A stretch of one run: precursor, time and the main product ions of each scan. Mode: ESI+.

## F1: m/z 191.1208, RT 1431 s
72.938=36
80.946=34
105.963=37
113.964=60
116.966=54
139.982=36
140.030=100
150.014=23
167.977=33
168.025=58

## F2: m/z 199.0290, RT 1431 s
60.987=4
74.097=16
78.998=37
97.008=81
106.992=43
125.003=100
130.008=4
148.018=5
158.003=36
176.013=17

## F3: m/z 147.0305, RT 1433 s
60.987=15
64.928=4
78.998=12
97.008=14
99.004=2
122.019=4
123.964=4
124.015=100
142.025=7
147.031=7

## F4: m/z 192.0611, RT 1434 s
68.983=19
82.014=11
86.993=27
100.025=37
105.003=32
110.009=10
118.035=8
128.019=100
146.030=18
151.035=10

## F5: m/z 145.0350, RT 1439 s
60.987=29
78.998=13
80.993=3
97.008=6
99.004=2
104.009=6
121.966=2
122.019=100
145.035=3

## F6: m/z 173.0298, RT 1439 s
60.987=11
78.998=11
80.993=15
90.904=6
97.008=7
99.004=47
104.009=8
122.019=100
132.004=24
150.014=87

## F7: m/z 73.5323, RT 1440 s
50.762=2
51.128=2
56.050=100
57.034=5
64.744=2
66.189=2
66.436=2

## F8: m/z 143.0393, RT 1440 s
60.958=6
60.987=24
78.998=34
97.008=61
97.029=4
101.071=8
102.013=10
120.024=100
138.034=8
143.039=5

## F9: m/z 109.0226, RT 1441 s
67.055=5
68.050=4
70.942=14
74.998=4
77.002=52
82.066=3
86.007=100
88.953=9
95.012=2
106.963=3

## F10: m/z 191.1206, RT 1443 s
72.938=41
80.946=51
105.963=56
113.964=68
116.966=88
139.982=50
140.030=100
150.014=26
167.977=66
168.025=54

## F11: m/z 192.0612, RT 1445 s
68.983=20
82.014=12
86.993=33
100.025=45
105.004=32
110.009=8
118.035=11
128.019=100
146.030=16
151.035=7

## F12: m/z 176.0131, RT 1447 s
78.998=35
97.008=100
106.992=37
120.024=7
125.003=91
138.034=12
148.018=8
158.003=26
166.029=9
176.013=14

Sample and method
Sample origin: Arabidopsis thaliana
Instrument: Q Exactive
This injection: treatment: wounding; method: C18 reverse phase, positive ESI, Q Exactive; material: leaves; time: 3 h after wounding; genotype: wild type (Col); extract: methanol-water (1:1); setting: ambient light
Project: Athaliana WT mutant 0-6h positive mode
Repository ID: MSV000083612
